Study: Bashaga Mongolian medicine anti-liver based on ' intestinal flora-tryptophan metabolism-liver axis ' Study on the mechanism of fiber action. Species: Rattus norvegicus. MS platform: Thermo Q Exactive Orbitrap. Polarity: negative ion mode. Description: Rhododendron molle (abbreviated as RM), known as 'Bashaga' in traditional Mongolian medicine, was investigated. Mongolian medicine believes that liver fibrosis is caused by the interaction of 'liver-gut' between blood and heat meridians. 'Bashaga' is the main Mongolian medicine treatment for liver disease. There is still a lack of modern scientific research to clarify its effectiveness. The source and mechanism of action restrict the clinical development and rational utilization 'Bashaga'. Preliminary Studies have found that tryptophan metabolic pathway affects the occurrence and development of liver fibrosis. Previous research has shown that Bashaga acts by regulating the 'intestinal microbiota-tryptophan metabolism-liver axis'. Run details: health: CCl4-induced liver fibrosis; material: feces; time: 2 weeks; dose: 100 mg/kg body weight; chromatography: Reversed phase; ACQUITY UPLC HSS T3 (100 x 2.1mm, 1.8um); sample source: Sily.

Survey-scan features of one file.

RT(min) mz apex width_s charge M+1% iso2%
1.27 173.9252 3.3e5 15 - - -
1.27 100.9322 3.2e5 15 - - -
1.27 426.9314 3.1e5 8 - - -
1.27 129.9351 2.7e5 15 - - -
1.27 470.9038 2.5e5 13 - - -
1.27 276.9137 2.3e5 15 - - -
1.27 123.9007 2.2e5 17 - - -
1.27 454.9262 2.0e5 11 - - -
1.27 380.9256 1.9e5 8 - - -
1.27 113.9249 1.3e5 19 - - -
1.27 133.9223 1.1e5 13 - - -
1.27 117.9178 9.1e4 13 - - -
1.27 308.9049 6.5e4 17 - - -
1.27 153.8989 6.0e4 15 - - -
1.27 275.0559 5.9e4 11 - - -
1.27 323.8994 4.9e4 17 - - -
1.27 273.9108 4.9e4 17 - - -
1.31 340.9459 4.4e5 9 - - -
1.31 508.8693 4.4e5 9 - - -
1.31 243.9557 4.3e5 9 - - -
1.31 356.9215 2.7e5 6 - - -
1.31 492.8952 2.5e5 13 - - -
1.31 524.8439 2.5e5 6 - - -
1.31 362.9404 2.3e5 9 - - -
1.31 456.8583 2.1e5 6 - - -
1.31 327.0658 1.9e5 9 - - -
1.31 311.9432 1.7e5 9 - - -
1.31 457.8733 1.7e5 9 - - -
1.31 178.9767 1.5e5 9 - - -
1.31 248.9595 1.5e5 9 - - -
1.31 179.9353 1.4e5 15 - - -
1.31 622.8501 1.0e5 11 - - -
1.31 560.8839 5.6e4 13 - - -
1.31 387.8725 3.5e4 15 - - -
1.34 411.8787 4.1e5 6 - - -
1.34 190.9276 4.0e5 13 - - -
1.34 264.9341 2.8e5 6 - - -
1.34 327.9171 2.8e5 9 - - -
1.34 343.8915 2.5e5 9 - - -
1.34 145.9486 2.5e5 6 - - -
1.34 259.9295 2.4e5 9 - - -
1.34 145.0971 1.6e5 11 - - -
1.34 336.8515 9.9e4 9 - - -
1.34 359.8674 9.2e4 9 - - -
1.34 216.9371 5.6e4 9 - - -
1.34 184.9150 5.0e4 9 - - -
1.34 198.9356 4.8e4 11 - - -
1.34 314.8700 3.9e4 9 - - -
1.38 154.0611 2.0e5 15 - - -
1.38 307.1509 1.7e5 17 - - -
1.38 173.1034 1.6e5 11 - - -
1.38 192.9281 8.1e4 11 - - -
1.38 205.9148 5.3e4 9 - - -
1.38 307.8556 4.8e4 13 - - -
1.42 162.9388 3.2e5 11 - - -
1.42 239.9026 2.0e5 6 - - -
1.42 209.1401 1.1e5 11 - - -
1.42 201.9054 6.3e4 11 - - -
1.42 259.1409 4.7e4 11 - - -
1.42 118.9308 3.5e4 11 - - -
1.45 132.8666 2.3e5 9 - - -
1.45 183.9123 1.6e5 9 - - -
1.45 134.8640 1.1e5 19 - - -
1.45 327.0962 7.2e4 9 - - -
1.45 311.1224 4.5e4 9 - - -
1.45 259.1199 4.3e4 11 - - -
1.45 217.1187 4.1e4 9 - - -
1.49 118.0496 5.1e5 11 - - -
1.49 221.8418 5.0e5 6 - - -
1.49 289.1404 5.0e5 11 1 11 -
1.49 135.8936 4.9e5 17 - - -
1.49 204.0036 4.5e5 6 - - -
1.49 231.0229 4.4e5 6 - - -
1.49 168.0267 3.8e5 8 - - -
1.49 317.1463 3.4e5 9 - - -
1.49 273.0380 3.4e5 11 - - -
1.49 203.9911 3.3e5 6 - - -
1.49 241.0114 2.9e5 11 - - -
1.49 231.0104 2.5e5 8 - - -
1.49 141.8669 2.3e5 17 - - -
1.49 187.8600 2.2e5 19 - - -
1.49 145.0607 2.2e5 9 - - -
1.49 132.8989 2.1e5 13 - - -
1.49 355.1177 2.1e5 9 1 23 -
1.49 390.1516 2.0e5 15 - - -
1.49 194.9050 1.7e5 13 - - -
1.49 214.0200 1.5e5 11 - - -
1.49 301.9371 1.3e5 6 - - -
1.49 223.8388 1.0e5 6 - - -
1.49 321.0869 9.8e4 9 - - -
1.49 229.8737 9.6e4 9 - - -
1.49 181.8966 9.1e4 11 - - -
1.49 274.1407 9.0e4 9 - - -
1.49 261.9784 9.0e4 11 - - -
1.49 325.1071 8.4e4 13 - - -
1.49 221.9257 7.8e4 6 - - -
1.49 208.0277 7.1e4 13 - - -
1.49 299.9962 6.4e4 8 - - -
1.49 181.9166 5.4e4 13 - - -
1.49 156.8938 5.0e4 19 - - -
